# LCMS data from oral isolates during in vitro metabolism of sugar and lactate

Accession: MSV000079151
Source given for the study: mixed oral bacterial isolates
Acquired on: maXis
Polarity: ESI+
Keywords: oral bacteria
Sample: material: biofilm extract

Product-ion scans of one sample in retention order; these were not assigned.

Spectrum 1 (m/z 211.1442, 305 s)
128.9878  13%, 130.9959  11%, 133.9024  13%, 141.0705  11%, 141.1036  14%
147.0056  12%, 161.0915  13%, 162.0097  13%, 165.0024  12%, 169.1206  11%
176.0910  14%, 181.0695  11%, 209.1169  11%, 211.1430  100%

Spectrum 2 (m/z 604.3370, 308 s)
233.0648  19%, 282.0855  13%, 314.9559  13%, 391.0849  16%, 397.9948  11%
423.0775  13%, 477.9407  11%, 486.0149  13%, 515.4984  13%, 516.8865  11%
581.2604  12%, 593.3226  14%, 601.8688  12%, 604.3331  100%

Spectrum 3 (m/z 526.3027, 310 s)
158.0858  32%, 171.0912  47%, 181.0960  18%, 186.1120  15%, 192.0227  16%
199.0886  20%, 215.1360  23%, 227.1526  46%, 268.1413  20%, 312.1697  17%
395.2242  47%, 398.1140  20%, 413.2105  22%, 526.2998  100%

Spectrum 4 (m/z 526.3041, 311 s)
136.0550  14%, 171.0911  55%, 172.0955  33%, 181.0965  21%, 215.1387  28%
227.1496  30%, 267.1517  22%, 295.1660  14%, 299.2110  18%, 312.1705  23%
396.2245  15%, 413.2194  18%, 517.2438  14%, 526.3011  100%

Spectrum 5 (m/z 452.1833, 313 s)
124.0431  11%, 166.0521  13%, 179.0665  12%, 238.9470  11%, 321.1064  12%
327.1292  16%, 340.1038  14%, 359.2416  11%, 367.0220  12%, 391.0847  11%
395.2044  13%, 413.2734  21%, 441.4687  16%, 452.1799  100%

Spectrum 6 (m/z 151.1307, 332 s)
93.0670  6%, 106.0675  5%, 116.9289  5%, 120.0244  5%, 120.0790  13%
124.0631  5%, 132.0043  10%, 133.0907  5%, 134.0965  57%, 135.1037  100%
136.1069  8%, 148.1158  5%, 149.0711  7%, 151.1292  19%

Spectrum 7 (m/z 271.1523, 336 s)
95.0201  5%, 107.9615  5%, 128.9503  5%, 131.0050  6%, 155.9648  6%
159.9593  7%, 166.0778  6%, 177.0059  10%, 184.0327  5%, 186.9872  5%
193.9968  10%, 249.1001  5%, 264.9978  6%, 271.1502  100%

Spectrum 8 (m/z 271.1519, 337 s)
91.0506  9%, 106.0347  8%, 130.0688  8%, 145.0984  12%, 212.0010  9%
213.0658  11%, 234.1142  8%, 247.9300  9%, 249.0971  9%, 249.9962  9%
254.0497  9%, 255.0690  8%, 269.1005  10%, 271.1507  100%

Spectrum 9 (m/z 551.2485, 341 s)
138.0587  12%, 182.1020  11%, 254.1448  10%, 279.1051  11%, 295.1011  12%
323.0982  25%, 324.1078  14%, 342.9489  13%, 421.1556  18%, 434.0694  11%
438.1621  22%, 495.1541  11%, 504.6615  12%, 551.2483  100%

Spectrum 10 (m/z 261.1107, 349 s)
144.9186  7%, 175.0678  6%, 186.0907  6%, 187.9983  6%, 191.0229  5%
195.0850  6%, 204.0973  6%, 209.0354  6%, 215.0953  6%, 219.1127  6%
226.0963  7%, 228.0937  6%, 259.1658  6%, 261.1088  100%

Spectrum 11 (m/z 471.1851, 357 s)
130.0591  8%, 135.0078  7%, 156.9792  7%, 195.0560  7%, 241.1147  7%
257.1263  7%, 281.0963  11%, 316.9405  6%, 384.2160  9%, 386.9790  8%
430.0775  6%, 445.2193  7%, 449.2007  7%, 471.1825  100%

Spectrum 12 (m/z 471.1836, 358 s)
173.0460  15%, 174.0554  14%, 213.0813  19%, 258.9646  12%, 275.1527  13%
281.0980  20%, 299.1154  12%, 339.9738  14%, 349.1128  13%, 358.2827  12%
391.0691  14%, 415.1935  14%, 430.2219  14%, 471.1801  100%

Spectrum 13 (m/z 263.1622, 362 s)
103.0557  11%, 123.0499  14%, 179.0720  11%, 179.9599  12%, 182.9006  11%
203.0309  13%, 217.0554  11%, 218.0035  12%, 220.1775  11%, 240.1022  13%
249.1096  12%, 250.1253  12%, 261.1070  16%, 263.1615  100%

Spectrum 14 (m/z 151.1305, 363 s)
92.0484  3%, 94.0662  5%, 105.0350  3%, 107.0726  4%, 118.0648  3%
120.0801  13%, 122.0545  5%, 122.0926  6%, 132.0001  3%, 134.0962  45%
135.1037  100%, 136.1067  19%, 137.1115  5%, 151.1325  27%

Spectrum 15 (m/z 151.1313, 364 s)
88.0151  4%, 91.0544  4%, 106.0680  3%, 119.0713  4%, 120.0807  10%
121.0773  4%, 122.0607  4%, 128.0515  4%, 132.0024  4%, 134.0967  50%
135.1037  100%, 136.1092  21%, 137.1017  5%, 151.1311  23%

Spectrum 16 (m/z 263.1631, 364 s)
128.9839  100%, 131.0005  87%, 163.1136  39%, 170.0719  44%, 174.9915  47%
181.8980  42%, 191.1000  43%, 198.0959  55%, 203.1813  47%, 219.0243  42%
242.9477  53%, 245.0492  47%, 261.1259  61%, 263.1636  90%

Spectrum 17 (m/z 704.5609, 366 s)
135.0009  12%, 183.1618  16%, 209.1247  13%, 265.1633  13%, 348.0912  12%
364.1304  13%, 391.9909  18%, 394.6986  13%, 425.8495  12%, 441.3018  13%
606.4740  13%, 644.0085  100%, 645.0151  30%, 704.5604  16%

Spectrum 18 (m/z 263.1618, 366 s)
128.9879  6%, 131.0939  11%, 153.0385  7%, 157.9797  7%, 165.1636  6%
191.1001  8%, 193.0031  9%, 203.0792  8%, 210.0294  6%, 219.0362  7%
220.1185  11%, 231.0338  8%, 261.1353  9%, 263.1600  100%

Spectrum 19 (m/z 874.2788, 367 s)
251.1178  9%, 399.1195  8%, 504.4831  10%, 514.9160  9%, 558.5801  11%
614.1489  9%, 620.4830  8%, 644.0025  15%, 654.0403  8%, 679.9801  9%
721.2184  12%, 722.2134  10%, 813.2571  9%, 874.2729  100%

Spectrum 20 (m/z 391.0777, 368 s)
120.0332  61%, 143.0988  42%, 149.0220  64%, 189.0504  42%, 235.0745  43%
301.9889  44%, 313.1328  44%, 325.6805  40%, 339.0023  49%, 348.1041  40%
355.9549  40%, 358.0011  40%, 379.9953  47%, 391.0727  100%

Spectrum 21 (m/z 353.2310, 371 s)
179.1146  12%, 184.0733  8%, 203.0820  10%, 203.1132  7%, 208.1502  8%
256.9829  7%, 264.2696  8%, 289.0472  8%, 312.0736  8%, 329.0942  11%
333.1748  8%, 349.8088  8%, 351.2223  9%, 353.2271  100%

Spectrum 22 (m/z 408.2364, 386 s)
125.0013  7%, 135.9715  5%, 172.0918  6%, 184.0701  11%, 225.1636  5%
304.2305  5%, 325.0091  6%, 335.2020  6%, 341.2345  5%, 359.0139  5%
359.2402  6%, 360.2556  6%, 367.9302  6%, 408.2357  100%

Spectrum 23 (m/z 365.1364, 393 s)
130.9960  15%, 145.0169  15%, 147.0588  15%, 161.0562  16%, 224.9815  14%
235.0775  16%, 281.0953  16%, 292.9650  13%, 311.0970  17%, 318.9420  13%
332.9395  17%, 357.1311  17%, 363.2104  18%, 365.1352  100%

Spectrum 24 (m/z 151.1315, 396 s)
90.9709  4%, 91.0526  3%, 106.0614  3%, 111.0542  6%, 112.0295  4%
119.0735  4%, 120.0819  10%, 122.0959  3%, 131.0757  3%, 133.0816  3%
134.0949  42%, 135.1039  100%, 136.1069  21%, 151.1311  25%

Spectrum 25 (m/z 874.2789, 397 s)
253.1403  12%, 298.9360  10%, 440.4830  10%, 466.5367  14%, 533.7546  10%
615.1562  11%, 620.9628  10%, 654.9518  11%, 706.8425  10%, 802.2897  10%
815.2612  14%, 816.2477  12%, 872.2690  21%, 874.2748  100%

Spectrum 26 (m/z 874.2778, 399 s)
250.1757  7%, 294.9954  8%, 454.4169  7%, 501.7066  8%, 532.6240  7%
652.8651  8%, 785.1552  7%, 792.8361  7%, 815.2685  17%, 816.2679  11%
825.3165  7%, 859.3005  8%, 872.2781  16%, 874.2741  100%

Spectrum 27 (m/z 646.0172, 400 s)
134.9986  4%, 222.0953  4%, 281.1581  4%, 298.0489  4%, 311.1216  4%
355.9737  4%, 357.8650  4%, 370.9026  4%, 505.1360  4%, 513.5666  5%
600.7875  5%, 607.1409  5%, 644.0090  100%, 646.0156  13%

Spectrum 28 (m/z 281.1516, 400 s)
98.9794  13%, 149.0129  10%, 168.9810  10%, 177.0881  12%, 201.0489  14%
229.1259  11%, 264.0529  24%, 265.2508  10%, 265.2767  10%, 275.9689  12%
279.0854  10%, 279.1153  12%, 279.1652  11%, 281.1501  100%

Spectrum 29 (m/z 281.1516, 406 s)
103.0194  13%, 134.9940  12%, 168.0613  12%, 169.0845  14%, 177.1120  12%
191.0203  13%, 193.9905  14%, 199.0860  12%, 203.1813  13%, 244.1031  13%
260.1383  12%, 261.1826  13%, 279.1154  18%, 281.1508  100%

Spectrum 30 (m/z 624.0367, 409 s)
269.9376  2%, 291.9374  2%, 331.9516  2%, 351.9589  2%, 391.9742  3%
393.9664  5%, 413.9759  4%, 415.9706  2%, 455.9854  4%, 475.9922  7%
477.9863  8%, 540.0051  16%, 558.0153  7%, 622.0286  100%

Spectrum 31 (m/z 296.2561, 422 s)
149.1368  14%, 165.1278  12%, 165.1610  11%, 169.1207  10%, 173.1326  10%
177.0246  10%, 193.9720  10%, 196.0285  13%, 205.0636  13%, 210.1909  10%
211.1181  10%, 238.9687  12%, 260.9863  13%, 296.2549  100%

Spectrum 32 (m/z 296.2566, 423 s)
139.1084  6%, 151.0728  6%, 157.0256  6%, 164.0631  6%, 210.9273  6%
239.2242  6%, 247.2391  11%, 255.1104  6%, 261.2276  5%, 265.2575  8%
266.1202  5%, 277.2123  8%, 281.1852  6%, 296.2549  100%

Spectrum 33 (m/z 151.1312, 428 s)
91.0564  3%, 94.0643  4%, 98.9754  3%, 106.0635  3%, 107.0739  3%
120.0812  7%, 121.0857  3%, 132.0001  6%, 132.0779  3%, 134.0963  33%
135.1039  100%, 136.1065  14%, 136.1782  3%, 151.1293  16%

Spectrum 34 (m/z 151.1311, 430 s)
93.0729  4%, 104.0511  3%, 106.0635  4%, 107.0763  6%, 110.0394  3%
118.0733  3%, 120.0820  7%, 121.0799  3%, 134.0958  24%, 134.9108  3%
135.1033  100%, 136.1052  14%, 149.1198  3%, 151.1306  24%

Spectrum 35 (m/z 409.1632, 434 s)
125.0115  10%, 154.9996  9%, 184.0739  12%, 233.8585  10%, 257.0754  11%
289.1080  9%, 320.0056  10%, 322.2095  12%, 323.2392  10%, 335.0053  11%
339.0975  10%, 341.2302  14%, 391.0851  9%, 409.1636  100%

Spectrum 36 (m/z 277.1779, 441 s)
122.1025  11%, 159.0471  15%, 167.0875  12%, 189.1107  13%, 191.9787  11%
192.9368  12%, 194.0053  11%, 197.0441  15%, 224.0035  12%, 227.9556  12%
243.1464  11%, 258.9456  13%, 259.9682  13%, 277.1757  100%

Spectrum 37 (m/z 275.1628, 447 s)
96.0804  14%, 135.0078  17%, 155.0169  11%, 175.1574  12%, 194.9433  13%
195.9087  11%, 196.0480  13%, 198.9960  13%, 219.1127  13%, 230.0516  11%
233.1317  14%, 248.9715  14%, 254.0339  14%, 275.1607  100%

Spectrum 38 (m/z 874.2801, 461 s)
165.1355  17%, 251.1935  15%, 335.2423  14%, 403.1373  13%, 474.6575  14%
544.4099  18%, 548.0892  12%, 571.1250  12%, 587.4478  15%, 602.2958  14%
654.9109  12%, 783.2269  12%, 786.3546  16%, 874.2757  100%

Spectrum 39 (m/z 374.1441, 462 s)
115.0792  10%, 124.0144  10%, 138.0664  23%, 153.0498  22%, 196.1095  14%
202.0285  37%, 244.0786  20%, 304.9498  11%, 316.1039  22%, 333.2112  11%
337.9966  16%, 338.9977  12%, 350.0025  10%, 374.1429  100%

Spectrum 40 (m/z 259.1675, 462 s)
123.1185  12%, 149.0105  12%, 149.0688  13%, 151.0851  12%, 166.9435  12%
167.1441  11%, 173.1431  12%, 197.1476  13%, 215.0167  12%, 215.9896  14%
222.9474  12%, 235.1204  15%, 236.1071  17%, 259.1648  100%

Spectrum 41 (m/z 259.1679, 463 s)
138.0307  15%, 142.9298  11%, 158.9266  11%, 160.8845  10%, 172.9624  14%
175.0810  15%, 202.9516  14%, 203.0621  13%, 242.1573  11%, 244.1176  18%
250.0372  11%, 255.0500  14%, 257.2430  28%, 259.1663  100%

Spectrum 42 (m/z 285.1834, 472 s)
137.0947  10%, 144.0551  10%, 157.1004  9%, 173.0776  12%, 175.1548  9%
189.1626  10%, 193.9997  14%, 195.1351  11%, 199.1477  13%, 213.1199  10%
230.9884  13%, 239.1503  11%, 283.1764  10%, 285.1809  100%

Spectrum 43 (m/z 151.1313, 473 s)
91.0564  3%, 104.0481  3%, 109.0895  3%, 120.0803  9%, 121.0289  3%
121.0848  3%, 122.0190  3%, 122.0607  3%, 133.9278  3%, 134.0957  28%
135.1030  100%, 136.1072  17%, 148.1166  3%, 151.1288  17%

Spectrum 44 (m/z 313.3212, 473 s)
99.0784  15%, 109.1061  13%, 135.1166  16%, 137.0645  15%, 151.1487  13%
165.1253  15%, 172.1732  16%, 180.0401  15%, 195.0601  16%, 229.1109  14%
231.9179  19%, 242.1234  13%, 256.1788  14%, 313.3197  100%

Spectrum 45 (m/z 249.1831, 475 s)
71.8951  11%, 109.1041  9%, 115.0386  10%, 131.0006  14%, 137.1274  8%
149.0616  11%, 152.9524  9%, 161.0083  9%, 175.0759  8%, 179.0668  9%
196.9185  10%, 207.9694  10%, 246.0598  8%, 249.1825  100%

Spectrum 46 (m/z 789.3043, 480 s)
393.0437  10%, 437.2002  16%, 438.2045  11%, 557.1514  9%, 558.1691  11%
575.1116  8%, 614.0109  10%, 615.1775  12%, 616.1739  100%, 617.1823  50%
618.1745  17%, 634.1808  8%, 635.1484  9%, 707.7930  8%

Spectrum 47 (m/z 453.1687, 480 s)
159.0747  11%, 161.0235  11%, 164.0708  11%, 282.0249  11%, 358.8822  12%
361.1555  11%, 364.0356  14%, 373.1328  12%, 388.2253  13%, 410.7532  11%
432.2184  11%, 442.4441  17%, 444.1789  13%, 453.1666  100%

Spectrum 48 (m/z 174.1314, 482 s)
113.0070  10%, 118.0658  11%, 131.0848  7%, 132.0045  21%, 132.0893  7%
132.9990  11%, 133.9416  10%, 133.9670  11%, 134.9778  5%, 135.0009  10%
140.9524  10%, 140.9950  10%, 174.1302  100%

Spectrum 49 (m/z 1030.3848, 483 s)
297.8737  4%, 437.1889  4%, 500.8734  4%, 525.2093  4%, 538.0345  4%
577.5196  4%, 616.1754  100%, 617.1741  24%, 618.1836  11%, 634.1843  5%
659.1910  4%, 757.3008  4%, 874.0355  4%, 909.8445  5%

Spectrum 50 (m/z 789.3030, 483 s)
225.0711  3%, 302.9684  4%, 437.1954  11%, 438.1942  3%, 557.1586  8%
557.3813  3%, 614.1815  10%, 615.1910  6%, 616.1747  100%, 617.0027  5%
617.1777  38%, 618.1772  10%, 620.0566  4%, 657.2000  3%

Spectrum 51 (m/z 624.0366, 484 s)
289.9424  3%, 329.9571  2%, 331.9521  3%, 351.9561  2%, 393.9683  7%
413.9745  4%, 415.9712  2%, 455.9856  3%, 475.9927  5%, 477.9899  5%
540.0041  11%, 541.0051  3%, 558.0159  6%, 622.0294  100%

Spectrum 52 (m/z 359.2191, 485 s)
165.1228  5%, 224.9578  6%, 256.0141  5%, 260.0838  7%, 272.2130  6%
308.0822  6%, 315.2036  6%, 315.2389  6%, 339.1528  6%, 346.0782  7%
353.0885  7%, 357.1022  6%, 357.2013  12%, 359.2166  100%

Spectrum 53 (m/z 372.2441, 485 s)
97.9860  16%, 112.9943  17%, 122.1158  18%, 285.9496  16%, 328.0735  30%
329.2497  19%, 339.0062  17%, 346.0691  24%, 348.0098  16%, 348.9948  17%
356.2083  21%, 357.2275  19%, 364.7005  17%, 372.2407  100%

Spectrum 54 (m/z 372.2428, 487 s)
119.0845  13%, 138.9607  13%, 199.0356  15%, 248.9749  15%, 249.0754  13%
262.9322  14%, 292.7507  15%, 300.1866  14%, 320.9679  15%, 328.1241  15%
328.9538  15%, 331.2390  16%, 346.0705  29%, 372.2428  100%

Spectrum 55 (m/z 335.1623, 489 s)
101.9536  6%, 149.0227  6%, 161.1296  6%, 177.0538  5%, 183.1188  7%
186.9221  6%, 239.0335  6%, 249.1255  6%, 255.2090  6%, 271.9601  6%
275.0903  6%, 297.0842  7%, 319.2461  7%, 335.1596  100%

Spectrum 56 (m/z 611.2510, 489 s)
365.1310  30%, 437.1187  31%, 451.2069  30%, 458.1667  32%, 476.1739  54%
478.1936  29%, 482.1183  35%, 496.1652  26%, 498.1421  28%, 537.1486  29%
555.1691  100%, 556.1647  61%, 557.1617  48%, 611.2546  71%

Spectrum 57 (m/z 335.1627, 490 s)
95.0882  10%, 98.9735  10%, 116.0526  12%, 129.0693  10%, 143.0894  11%
163.1544  10%, 167.0772  11%, 191.1827  10%, 251.1147  11%, 256.2625  10%
292.9651  12%, 317.2076  16%, 333.2046  13%, 335.1613  100%

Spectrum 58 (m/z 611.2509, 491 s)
243.2023  14%, 397.9381  15%, 403.1534  15%, 469.7276  15%, 476.1833  17%
497.4986  15%, 503.9515  15%, 527.0126  20%, 530.8436  14%, 542.1660  14%
555.1680  100%, 556.1674  31%, 557.1608  66%, 608.3382  16%

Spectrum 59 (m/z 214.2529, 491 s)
95.0863  16%, 125.9837  13%, 128.9925  17%, 138.0917  12%, 139.1132  13%
141.0636  12%, 154.0818  15%, 169.1131  16%, 174.9969  19%, 182.0835  12%
184.0383  14%, 187.0692  17%, 212.0823  13%, 214.2526  100%

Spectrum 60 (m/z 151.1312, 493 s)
94.0643  3%, 94.0798  3%, 105.0534  3%, 106.0629  4%, 114.9981  3%
120.0810  11%, 134.0963  35%, 135.1034  100%, 136.1074  12%, 137.1121  4%
139.0663  3%, 148.1161  3%, 149.1199  3%, 151.1297  34%

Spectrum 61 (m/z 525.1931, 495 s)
96.0807  3%, 139.1357  29%, 140.1410  13%, 141.1473  3%, 160.1115  4%
172.1142  4%, 195.1052  2%, 274.0909  100%, 275.0924  15%, 276.0850  8%
292.0967  5%

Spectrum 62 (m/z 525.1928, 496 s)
95.0319  11%, 139.1357  81%, 140.1422  29%, 141.1510  11%, 167.0849  11%
274.0888  100%, 275.0884  21%, 276.0911  31%, 323.9805  16%, 361.0345  11%
385.7823  12%, 489.3027  11%, 495.5251  11%, 523.3020  13%

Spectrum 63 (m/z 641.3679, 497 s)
218.0360  10%, 249.1067  9%, 333.9610  9%, 335.2206  13%, 337.1107  10%
343.2185  9%, 355.1952  9%, 357.1201  9%, 360.1842  10%, 372.2070  9%
391.0933  10%, 465.3467  10%, 468.1330  9%, 641.3640  100%

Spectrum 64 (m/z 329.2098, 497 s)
135.0033  12%, 141.9276  13%, 162.9155  14%, 166.0806  15%, 172.1234  13%
187.1100  14%, 249.9524  18%, 251.0769  12%, 278.0824  13%, 286.1381  13%
296.0903  20%, 327.1837  14%, 327.2281  20%, 329.2096  100%

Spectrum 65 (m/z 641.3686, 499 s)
174.9549  28%, 281.0874  25%, 287.1120  25%, 293.0403  26%, 320.9038  23%
325.2249  30%, 328.1494  25%, 329.2029  52%, 450.0665  26%, 450.9367  24%
458.0348  23%, 465.3369  45%, 600.9764  24%, 641.3665  100%

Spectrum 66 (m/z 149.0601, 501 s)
105.0329  10%, 105.0697  2%, 105.9508  2%, 106.0028  3%, 108.0754  2%
120.0810  13%, 121.0921  5%, 122.0960  4%, 131.9991  3%, 132.0898  3%
134.0955  35%, 135.1039  100%, 136.1079  12%, 149.0592  28%

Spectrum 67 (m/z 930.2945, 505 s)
178.9177  12%, 312.2637  11%, 337.1021  32%, 539.0416  16%, 558.1601  16%
587.9353  12%, 606.5431  12%, 616.0150  12%, 616.1713  100%, 617.1778  66%
618.1855  25%, 711.7615  12%, 717.0543  12%, 736.3517  10%

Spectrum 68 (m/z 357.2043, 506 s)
98.1042  10%, 149.0446  10%, 165.0665  12%, 174.9153  11%, 184.0518  11%
193.0806  14%, 237.8688  10%, 249.0062  12%, 255.1010  10%, 299.0875  10%
345.0423  12%, 355.1905  23%, 355.2721  12%, 357.2030  100%

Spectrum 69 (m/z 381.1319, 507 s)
145.1153  10%, 307.1153  11%, 311.1217  16%, 311.9542  14%, 315.1293  12%
332.1522  11%, 337.0412  12%, 341.2086  20%, 342.2089  13%, 349.0983  10%
361.0269  13%, 365.3220  14%, 371.0061  10%, 381.1309  100%

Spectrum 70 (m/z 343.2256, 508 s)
97.0682  16%, 201.1609  15%, 228.1029  14%, 229.1561  13%, 242.9603  15%
247.8549  17%, 251.9575  17%, 257.2032  18%, 292.9856  20%, 298.1520  16%
301.2084  13%, 341.2056  38%, 341.2546  14%, 343.2217  100%

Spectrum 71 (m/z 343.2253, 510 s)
116.0547  8%, 150.1374  7%, 158.0397  7%, 163.0704  7%, 201.0367  6%
226.0366  5%, 242.1295  6%, 256.9670  7%, 319.0807  7%, 326.3044  15%
339.2516  7%, 340.2237  7%, 341.2045  22%, 343.2257  100%

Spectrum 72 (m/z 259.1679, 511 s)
129.0670  10%, 131.0051  9%, 143.0719  12%, 156.0793  10%, 160.0375  8%
171.0961  11%, 184.0652  10%, 193.0225  9%, 199.1543  12%, 209.1967  10%
212.1460  10%, 231.1306  10%, 233.9774  11%, 259.1671  100%

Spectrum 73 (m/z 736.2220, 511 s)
125.0026  18%, 414.2617  19%, 599.1815  23%, 600.1774  23%, 614.1915  18%
629.1489  19%, 631.1625  17%, 632.1702  23%, 644.0131  55%, 658.1907  100%
659.1866  27%, 718.2087  96%, 719.2993  17%, 736.2186  40%

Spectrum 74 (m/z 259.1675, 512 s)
101.9475  6%, 133.0724  5%, 133.1000  6%, 134.9501  5%, 138.0167  5%
143.0751  6%, 147.1143  8%, 160.9957  7%, 182.0914  5%, 201.1242  9%
212.1373  5%, 227.1210  6%, 241.1612  5%, 259.1670  100%

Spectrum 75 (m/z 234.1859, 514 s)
95.0842  15%, 104.0521  13%, 105.0337  15%, 117.0473  13%, 123.0610  13%
147.0854  16%, 180.9706  12%, 183.0729  14%, 183.1187  13%, 187.0255  11%
202.1104  14%, 204.0929  11%, 212.1054  11%, 234.1857  100%

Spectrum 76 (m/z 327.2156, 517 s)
111.1151  7%, 155.0889  7%, 156.1390  7%, 199.1562  7%, 210.9736  8%
214.0780  7%, 244.9184  7%, 285.2780  11%, 291.0436  7%, 303.1417  6%
307.0315  9%, 325.1773  8%, 325.2231  7%, 327.2118  100%

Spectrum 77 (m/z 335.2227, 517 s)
105.0738  89%, 130.9983  78%, 177.0935  74%, 190.0231  72%, 203.1432  74%
213.8451  76%, 260.1543  71%, 266.2501  70%, 275.1463  70%, 289.1860  86%
293.1593  96%, 310.1150  70%, 332.1956  71%, 333.2350  100%

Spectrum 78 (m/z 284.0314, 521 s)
124.0189  10%, 149.0956  9%, 164.9464  9%, 165.9754  10%, 175.1417  9%
179.0827  15%, 202.0709  9%, 224.0412  22%, 249.9303  9%, 257.0191  20%
258.0210  9%, 259.1186  9%, 267.2063  9%, 284.0310  100%

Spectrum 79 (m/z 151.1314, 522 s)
106.0626  2%, 107.0846  2%, 116.0548  3%, 120.0810  11%, 121.0861  2%
122.0985  3%, 132.0826  4%, 133.9302  2%, 134.0961  29%, 135.1042  100%
136.1076  14%, 137.1088  2%, 149.0195  2%, 151.1302  36%

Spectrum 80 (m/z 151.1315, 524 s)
107.0724  2%, 111.0711  2%, 118.9672  3%, 120.0529  3%, 120.0803  7%
132.0047  2%, 134.0959  36%, 135.1036  100%, 136.1084  14%, 138.0916  2%
139.0616  2%, 151.1312  25%

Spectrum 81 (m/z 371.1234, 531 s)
231.9422  20%, 254.9198  20%, 270.0043  23%, 270.9830  23%, 283.1866  25%
288.9830  23%, 310.0029  31%, 313.1188  21%, 327.2269  23%, 329.2138  30%
330.1986  28%, 338.9951  22%, 351.3703  20%, 371.1221  100%

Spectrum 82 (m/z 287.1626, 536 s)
98.9735  6%, 121.0624  6%, 131.0814  6%, 171.0778  6%, 195.0379  6%
211.9518  7%, 226.1742  6%, 229.0386  6%, 233.0923  10%, 243.2116  6%
245.1366  11%, 249.2292  7%, 267.1862  6%, 287.1625  100%

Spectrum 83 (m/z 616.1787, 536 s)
173.1195  12%, 289.9717  10%, 308.9805  10%, 343.2315  13%, 353.2006  11%
443.1435  11%, 498.1480  16%, 557.1594  77%, 557.4097  10%, 558.1657  26%
559.1672  13%, 574.8206  12%, 614.1801  11%, 616.1747  100%

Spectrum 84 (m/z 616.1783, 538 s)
135.0033  10%, 149.1320  12%, 285.1727  10%, 343.2262  16%, 351.1428  12%
406.9144  11%, 437.3018  11%, 447.1703  11%, 489.1135  11%, 535.9316  11%
540.5765  13%, 557.1599  38%, 558.1672  30%, 616.1727  100%

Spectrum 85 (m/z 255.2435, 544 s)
101.9435  10%, 119.0822  9%, 121.1083  12%, 130.1595  30%, 143.9715  9%
156.1330  21%, 166.9563  9%, 189.0915  9%, 194.0746  10%, 196.0954  10%
203.0026  10%, 213.0978  13%, 219.9915  10%, 255.2427  100%

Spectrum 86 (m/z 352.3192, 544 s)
235.0715  11%, 267.2122  10%, 270.0336  12%, 296.1724  9%, 300.0001  19%
309.2149  10%, 311.2304  11%, 312.2143  13%, 319.9807  11%, 331.1880  12%
333.2048  12%, 333.2883  13%, 337.1763  11%, 352.3165  100%

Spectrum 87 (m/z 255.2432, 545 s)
122.0300  7%, 130.1606  52%, 131.1625  9%, 147.0806  9%, 155.9675  7%
156.1305  9%, 167.0617  9%, 185.9547  7%, 201.1016  9%, 214.9203  9%
230.9551  7%, 244.1373  7%, 253.2131  7%, 255.2416  100%

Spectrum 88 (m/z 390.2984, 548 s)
121.0208  18%, 165.0742  16%, 222.0213  15%, 252.0491  18%, 261.0540  16%
296.9300  15%, 309.1696  17%, 317.0897  20%, 331.0007  16%, 349.0017  16%
357.9856  15%, 371.7541  17%, 388.2863  23%, 390.2954  100%

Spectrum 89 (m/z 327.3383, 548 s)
106.0839  40%, 171.0779  22%, 259.1347  21%, 269.2299  21%, 275.1101  21%
275.1465  22%, 282.2788  100%, 283.2892  33%, 285.2769  52%, 286.1886  30%
312.1441  21%, 312.3282  56%, 325.2110  74%, 327.3370  58%

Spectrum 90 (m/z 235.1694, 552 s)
97.9860  11%, 100.9893  12%, 131.0871  12%, 139.9877  11%, 173.0959  9%
179.1064  20%, 179.1652  9%, 180.1078  14%, 184.0706  11%, 197.1000  10%
198.8894  10%, 219.1628  10%, 223.1465  11%, 235.1683  100%

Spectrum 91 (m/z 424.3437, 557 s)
95.0823  14%, 147.1240  13%, 204.0901  12%, 211.0951  11%, 254.9198  11%
276.1773  13%, 295.1913  15%, 309.3409  12%, 317.1674  13%, 335.1895  19%
402.2667  16%, 421.2377  21%, 421.9815  12%, 424.3385  100%
